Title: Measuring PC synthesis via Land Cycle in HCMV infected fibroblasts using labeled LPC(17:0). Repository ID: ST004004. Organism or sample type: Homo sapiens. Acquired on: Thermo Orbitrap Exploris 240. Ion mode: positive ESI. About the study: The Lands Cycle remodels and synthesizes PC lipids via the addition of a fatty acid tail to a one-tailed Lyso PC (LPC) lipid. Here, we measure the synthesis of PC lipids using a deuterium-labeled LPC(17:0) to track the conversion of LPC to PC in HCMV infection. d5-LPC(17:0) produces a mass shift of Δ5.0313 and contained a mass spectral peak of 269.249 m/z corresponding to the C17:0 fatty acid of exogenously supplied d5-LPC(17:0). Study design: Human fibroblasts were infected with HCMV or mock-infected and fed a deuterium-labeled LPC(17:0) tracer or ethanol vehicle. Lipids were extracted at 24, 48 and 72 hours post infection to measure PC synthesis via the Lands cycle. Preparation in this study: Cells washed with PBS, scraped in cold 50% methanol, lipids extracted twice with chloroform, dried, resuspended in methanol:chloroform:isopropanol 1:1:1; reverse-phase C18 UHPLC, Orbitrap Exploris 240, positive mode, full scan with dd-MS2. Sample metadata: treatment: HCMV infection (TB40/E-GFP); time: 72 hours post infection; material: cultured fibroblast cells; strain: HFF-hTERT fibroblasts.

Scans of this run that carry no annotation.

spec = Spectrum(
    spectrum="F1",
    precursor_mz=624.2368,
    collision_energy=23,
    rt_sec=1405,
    peaks=[(69.985, 51), (81.937, 59), (93.870, 49), (133.009, 63), (221.084, 77), (239.095, 74), (248.038, 57), (295.104, 100), (304.808, 56), (333.172, 59), (364.352, 52), (369.123, 59), (371.830, 59), (384.106, 51), (419.459, 57), (480.842, 58)]
)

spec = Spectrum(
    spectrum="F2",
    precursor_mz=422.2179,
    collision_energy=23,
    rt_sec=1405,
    peaks=[(135.870, 79), (146.864, 79), (154.952, 100), (234.853, 81), (402.438, 93)]
)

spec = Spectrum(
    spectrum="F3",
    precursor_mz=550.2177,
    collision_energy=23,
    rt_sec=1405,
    peaks=[(60.941, 100), (72.077, 97), (84.958, 96), (95.884, 97), (125.155, 97)]
)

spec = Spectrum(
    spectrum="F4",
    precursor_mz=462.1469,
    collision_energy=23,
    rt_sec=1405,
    peaks=[(53.045, 79), (69.072, 92), (142.072, 85), (289.146, 100), (325.228, 92)]
)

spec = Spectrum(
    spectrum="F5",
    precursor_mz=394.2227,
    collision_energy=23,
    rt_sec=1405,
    peaks=[(59.027, 90), (135.011, 88), (167.004, 91), (221.183, 90), (240.770, 100), (282.051, 97), (333.725, 85)]
)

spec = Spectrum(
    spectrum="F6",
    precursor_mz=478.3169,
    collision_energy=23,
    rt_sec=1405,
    peaks=[(51.915, 93), (65.974, 87), (77.026, 76), (120.941, 83), (185.096, 85), (213.812, 86), (238.267, 77), (447.368, 100), (475.254, 83)]
)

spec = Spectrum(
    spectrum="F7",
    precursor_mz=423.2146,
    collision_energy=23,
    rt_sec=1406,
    peaks=[(92.042, 8), (142.856, 9), (232.143, 9), (335.891, 8), (423.214, 100)]
)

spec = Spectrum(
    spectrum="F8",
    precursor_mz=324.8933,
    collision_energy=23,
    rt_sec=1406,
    peaks=[(58.804, 83), (62.711, 85), (76.339, 84), (116.780, 96), (201.732, 100), (286.484, 80), (288.388, 76), (297.173, 86), (317.773, 83)]
)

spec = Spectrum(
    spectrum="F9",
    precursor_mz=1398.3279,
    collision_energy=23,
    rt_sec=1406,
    peaks=[(270.819, 94), (667.466, 100), (977.591, 96), (1029.390, 89), (1251.813, 100)]
)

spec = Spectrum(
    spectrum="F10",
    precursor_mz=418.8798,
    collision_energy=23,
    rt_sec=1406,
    peaks=[(56.036, 91), (72.090, 89), (99.003, 100), (152.936, 89), (186.829, 96), (301.188, 100), (311.257, 86), (353.774, 99)]
)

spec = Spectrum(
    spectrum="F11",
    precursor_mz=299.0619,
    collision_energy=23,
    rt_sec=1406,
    peaks=[(125.878, 78), (136.914, 100), (157.109, 92), (198.073, 82), (294.233, 93)]
)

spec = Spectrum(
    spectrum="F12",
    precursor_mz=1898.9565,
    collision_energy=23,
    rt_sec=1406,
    peaks=[(214.816, 94), (230.140, 87), (245.341, 100), (302.932, 98), (365.434, 93), (417.186, 88), (534.153, 91), (604.973, 92), (627.130, 100), (913.510, 89)]
)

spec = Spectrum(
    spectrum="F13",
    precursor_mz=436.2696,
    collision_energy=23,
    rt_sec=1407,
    peaks=[(67.068, 100), (82.340, 95), (135.745, 91), (182.372, 94), (288.045, 95)]
)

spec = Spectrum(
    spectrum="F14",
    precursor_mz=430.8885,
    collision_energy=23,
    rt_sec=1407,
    peaks=[(59.893, 29), (68.963, 27), (94.003, 29), (133.148, 32), (360.030, 47), (361.027, 100)]
)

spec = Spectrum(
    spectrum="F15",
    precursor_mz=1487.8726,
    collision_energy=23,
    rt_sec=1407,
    peaks=[(197.846, 76), (294.044, 75), (357.106, 77), (383.898, 75), (399.745, 76), (434.109, 77), (512.692, 77), (537.310, 77), (1082.846, 93), (1201.719, 97), (1325.899, 100)]
)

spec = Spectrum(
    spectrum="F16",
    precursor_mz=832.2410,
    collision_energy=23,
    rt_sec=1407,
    peaks=[(93.012, 7), (184.967, 8), (202.089, 12), (221.084, 12), (225.044, 9), (239.096, 12), (261.706, 8), (281.051, 17), (299.062, 25), (313.113, 8), (355.070, 100), (359.031, 7), (415.038, 13), (429.088, 12), (479.337, 6), (489.054, 8), (503.105, 9), (545.125, 7)]
)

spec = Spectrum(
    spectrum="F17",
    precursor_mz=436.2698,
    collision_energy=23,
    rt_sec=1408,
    peaks=[(63.063, 82), (69.946, 74), (155.958, 69), (193.955, 77), (308.015, 100), (326.791, 84), (385.371, 70), (392.330, 71), (399.861, 71)]
)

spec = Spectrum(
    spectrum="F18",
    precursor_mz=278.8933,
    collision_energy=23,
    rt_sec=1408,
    peaks=[(69.987, 17), (91.922, 16), (131.041, 19), (182.807, 17), (203.085, 100)]
)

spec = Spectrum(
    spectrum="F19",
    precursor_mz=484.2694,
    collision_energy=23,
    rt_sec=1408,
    peaks=[(84.064, 39), (200.014, 42), (375.715, 38), (399.665, 40), (484.276, 100)]
)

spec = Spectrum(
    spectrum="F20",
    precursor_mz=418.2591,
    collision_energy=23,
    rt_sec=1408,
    peaks=[(70.877, 41), (90.977, 70), (282.906, 80), (350.892, 100), (355.053, 52), (383.083, 45), (385.903, 53)]
)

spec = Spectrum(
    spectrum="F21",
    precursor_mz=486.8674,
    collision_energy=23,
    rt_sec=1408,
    peaks=[(88.892, 93), (104.052, 84), (136.857, 100), (311.178, 88)]
)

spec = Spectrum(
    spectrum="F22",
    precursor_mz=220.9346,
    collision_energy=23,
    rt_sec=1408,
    peaks=[(90.977, 100), (150.188, 17), (184.069, 17)]
)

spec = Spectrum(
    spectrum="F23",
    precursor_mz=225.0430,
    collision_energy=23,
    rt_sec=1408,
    peaks=[(70.920, 32), (106.052, 27), (225.043, 100)]
)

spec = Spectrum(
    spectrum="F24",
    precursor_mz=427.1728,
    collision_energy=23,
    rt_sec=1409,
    peaks=[(54.971, 18), (84.000, 20), (85.120, 17), (117.938, 18), (293.688, 19), (427.172, 100)]
)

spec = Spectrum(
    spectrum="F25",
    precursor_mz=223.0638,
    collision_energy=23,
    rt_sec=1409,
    peaks=[(177.168, 19), (202.066, 29), (223.064, 100)]
)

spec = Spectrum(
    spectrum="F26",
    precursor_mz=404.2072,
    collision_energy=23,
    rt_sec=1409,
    peaks=[(59.903, 100), (71.910, 83), (123.023, 93), (124.091, 96), (231.248, 81)]
)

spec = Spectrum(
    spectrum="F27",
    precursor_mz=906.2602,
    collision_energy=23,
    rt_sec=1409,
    peaks=[(107.967, 100), (126.917, 44), (266.145, 43), (355.070, 55), (429.089, 56), (542.151, 45), (695.967, 48)]
)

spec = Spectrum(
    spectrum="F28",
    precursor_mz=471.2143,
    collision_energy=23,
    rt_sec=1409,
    peaks=[(55.951, 31), (56.977, 32), (77.890, 38), (178.180, 36), (207.775, 35), (266.125, 36), (371.811, 43), (460.358, 38), (471.214, 100)]
)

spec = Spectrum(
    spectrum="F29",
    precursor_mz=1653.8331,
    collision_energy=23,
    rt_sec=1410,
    peaks=[(339.715, 79), (588.238, 74), (1126.379, 82), (1126.784, 87), (1581.059, 100)]
)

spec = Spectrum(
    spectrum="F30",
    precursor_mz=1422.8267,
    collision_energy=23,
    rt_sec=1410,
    peaks=[(171.069, 75), (312.389, 88), (574.663, 91), (1157.707, 100)]
)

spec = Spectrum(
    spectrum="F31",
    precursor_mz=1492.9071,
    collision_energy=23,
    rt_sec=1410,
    peaks=[(301.002, 90), (316.020, 92), (341.936, 93), (443.242, 85), (961.059, 100)]
)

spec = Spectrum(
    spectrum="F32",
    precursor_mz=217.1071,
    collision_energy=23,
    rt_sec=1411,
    peaks=[(84.046, 20), (116.868, 17), (119.097, 18), (134.851, 16), (155.070, 27), (217.108, 100)]
)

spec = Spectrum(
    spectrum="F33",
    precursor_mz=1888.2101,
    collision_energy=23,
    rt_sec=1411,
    peaks=[(153.863, 83), (164.794, 84), (166.905, 73), (185.652, 90), (207.903, 92), (237.353, 84), (277.904, 89), (375.317, 92), (420.055, 85), (433.718, 78), (464.802, 100), (481.618, 79), (784.292, 88), (1227.318, 93), (1508.098, 90)]
)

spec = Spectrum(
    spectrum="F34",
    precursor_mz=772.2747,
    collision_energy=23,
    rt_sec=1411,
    peaks=[(81.001, 82), (107.967, 100), (107.992, 81), (144.170, 72), (165.984, 78), (288.918, 79), (544.607, 71), (728.840, 75)]
)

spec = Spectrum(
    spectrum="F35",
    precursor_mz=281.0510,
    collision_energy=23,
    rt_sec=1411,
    peaks=[(59.567, 56), (65.337, 46), (65.722, 43), (107.572, 44), (118.765, 40), (243.260, 51), (281.051, 100)]
)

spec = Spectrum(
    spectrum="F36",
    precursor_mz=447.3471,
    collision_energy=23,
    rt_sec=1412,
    peaks=[(253.229, 100), (260.997, 84), (285.708, 88), (377.114, 87)]
)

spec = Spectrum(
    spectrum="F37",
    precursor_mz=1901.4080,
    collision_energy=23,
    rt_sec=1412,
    peaks=[(150.506, 78), (168.144, 85), (184.922, 79), (202.992, 97), (245.995, 90), (270.638, 83), (492.110, 86), (824.631, 77), (906.770, 100), (1227.097, 80)]
)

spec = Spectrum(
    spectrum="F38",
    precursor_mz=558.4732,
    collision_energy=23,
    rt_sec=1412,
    peaks=[(70.021, 78), (72.039, 79), (87.919, 100), (112.969, 94), (231.056, 85), (235.031, 94), (278.151, 89), (279.019, 87), (356.260, 84), (356.726, 86), (463.654, 87), (501.667, 92)]
)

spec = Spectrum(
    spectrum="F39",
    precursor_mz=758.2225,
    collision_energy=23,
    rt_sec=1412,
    peaks=[(80.948, 6), (149.044, 9), (167.056, 8), (184.074, 14), (221.085, 11), (225.043, 15), (239.095, 17), (281.051, 26), (295.104, 7), (299.062, 100), (341.017, 9), (355.070, 48), (359.028, 36), (415.037, 37), (429.088, 67), (461.293, 6), (503.107, 62), (758.222, 9)]
)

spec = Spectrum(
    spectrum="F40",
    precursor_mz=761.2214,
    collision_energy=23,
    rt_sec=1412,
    peaks=[(184.073, 100), (281.051, 8), (299.061, 14), (300.064, 16), (301.061, 15), (301.082, 8), (356.072, 8), (361.026, 11), (418.033, 9), (431.088, 14), (432.087, 13), (438.524, 8), (502.803, 8), (505.104, 9), (506.103, 10), (614.011, 9), (651.556, 9), (732.537, 8)]
)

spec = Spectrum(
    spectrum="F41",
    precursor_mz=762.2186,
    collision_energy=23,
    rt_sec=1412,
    peaks=[(80.948, 79), (90.977, 57), (141.045, 51), (184.074, 100), (244.257, 64), (278.007, 48), (576.705, 80), (577.520, 75), (677.808, 66), (711.768, 71)]
)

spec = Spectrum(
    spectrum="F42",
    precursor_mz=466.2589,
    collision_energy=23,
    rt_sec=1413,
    peaks=[(51.194, 100), (61.360, 90), (67.395, 85), (97.700, 91), (98.559, 84), (105.204, 92), (135.774, 89), (168.083, 90), (210.954, 87)]
)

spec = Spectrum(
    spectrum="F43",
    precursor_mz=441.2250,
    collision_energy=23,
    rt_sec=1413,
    peaks=[(51.980, 4), (59.088, 4), (80.008, 4), (163.145, 4), (216.008, 4), (415.152, 4), (441.225, 100)]
)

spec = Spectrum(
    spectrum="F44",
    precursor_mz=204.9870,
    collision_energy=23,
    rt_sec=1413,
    peaks=[(84.960, 13), (88.978, 14), (94.062, 12), (98.089, 12), (140.170, 12), (148.067, 10), (183.022, 10), (204.987, 100)]
)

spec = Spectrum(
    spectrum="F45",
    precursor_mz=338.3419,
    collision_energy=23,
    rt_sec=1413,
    peaks=[(90.072, 33), (137.008, 34), (338.342, 100)]
)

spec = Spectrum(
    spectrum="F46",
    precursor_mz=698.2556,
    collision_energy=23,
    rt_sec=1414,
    peaks=[(86.930, 46), (107.967, 49), (121.117, 48), (221.085, 69), (270.293, 51), (295.103, 100), (369.121, 65)]
)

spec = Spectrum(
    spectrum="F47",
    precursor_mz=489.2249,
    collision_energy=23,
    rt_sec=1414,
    peaks=[(85.111, 6), (129.068, 6), (238.015, 6), (300.967, 7), (345.248, 6), (489.225, 100)]
)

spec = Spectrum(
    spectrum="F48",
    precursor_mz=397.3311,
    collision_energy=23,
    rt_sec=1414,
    peaks=[(66.235, 27), (81.355, 24), (90.260, 21), (95.252, 22), (99.081, 33), (112.798, 24), (113.674, 22), (127.111, 20), (136.560, 25), (239.429, 20), (255.585, 20), (397.331, 100)]
)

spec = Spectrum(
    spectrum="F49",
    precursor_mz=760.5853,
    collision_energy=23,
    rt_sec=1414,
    peaks=[(167.056, 23), (184.074, 62), (281.051, 24), (299.062, 100), (300.062, 59), (301.059, 72), (355.070, 30), (357.068, 34), (359.028, 35), (361.025, 27), (416.039, 26), (417.035, 42), (429.089, 38), (430.090, 50), (431.087, 62), (503.110, 27), (504.111, 21), (505.105, 81)]
)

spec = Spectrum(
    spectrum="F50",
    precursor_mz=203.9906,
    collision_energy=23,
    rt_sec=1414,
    peaks=[(88.978, 18), (98.094, 19), (116.053, 18), (154.902, 17), (168.813, 21), (202.088, 19), (203.990, 100)]
)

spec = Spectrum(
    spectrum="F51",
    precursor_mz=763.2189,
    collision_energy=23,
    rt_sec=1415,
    peaks=[(82.467, 84), (99.279, 87), (108.785, 86), (171.976, 92), (296.019, 81), (344.639, 100), (446.527, 92)]
)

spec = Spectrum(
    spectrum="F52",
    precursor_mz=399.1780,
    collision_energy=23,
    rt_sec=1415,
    peaks=[(75.201, 2), (84.586, 3), (85.827, 2), (89.451, 3), (93.922, 2), (116.525, 2), (117.775, 2), (133.267, 2), (138.197, 2), (284.759, 2), (399.178, 100)]
)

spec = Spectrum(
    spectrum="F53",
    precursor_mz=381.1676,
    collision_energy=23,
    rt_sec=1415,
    peaks=[(52.068, 6), (155.049, 6), (196.802, 7), (247.882, 6), (259.967, 8), (338.396, 6), (381.167, 100)]
)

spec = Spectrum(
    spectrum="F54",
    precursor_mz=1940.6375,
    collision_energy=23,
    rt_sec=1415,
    peaks=[(156.610, 100), (171.893, 79), (209.189, 83), (287.771, 81), (290.549, 81), (714.756, 84), (948.281, 96), (1600.370, 100)]
)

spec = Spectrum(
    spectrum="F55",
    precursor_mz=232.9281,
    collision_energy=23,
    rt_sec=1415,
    peaks=[(91.921, 62), (164.094, 51), (201.110, 57), (202.089, 100)]
)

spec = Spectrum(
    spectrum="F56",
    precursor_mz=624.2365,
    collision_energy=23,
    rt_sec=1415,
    peaks=[(72.906, 87), (186.808, 100), (270.997, 86), (387.231, 80)]
)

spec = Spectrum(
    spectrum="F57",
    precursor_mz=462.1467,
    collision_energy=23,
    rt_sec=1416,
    peaks=[(91.093, 92), (296.244, 98), (316.329, 89), (433.509, 100), (460.221, 84)]
)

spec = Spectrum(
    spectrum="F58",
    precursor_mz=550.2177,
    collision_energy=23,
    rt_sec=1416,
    peaks=[(67.923, 100), (73.970, 88), (88.978, 98), (214.006, 95), (438.950, 100)]
)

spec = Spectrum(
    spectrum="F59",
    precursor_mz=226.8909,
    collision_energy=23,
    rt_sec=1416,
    peaks=[(54.741, 72), (57.533, 71), (66.150, 72), (91.041, 83), (91.702, 78), (111.286, 100), (226.892, 94)]
)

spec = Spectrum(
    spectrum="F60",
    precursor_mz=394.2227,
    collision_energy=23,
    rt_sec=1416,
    peaks=[(101.964, 93), (199.893, 95), (348.313, 99), (389.340, 100)]
)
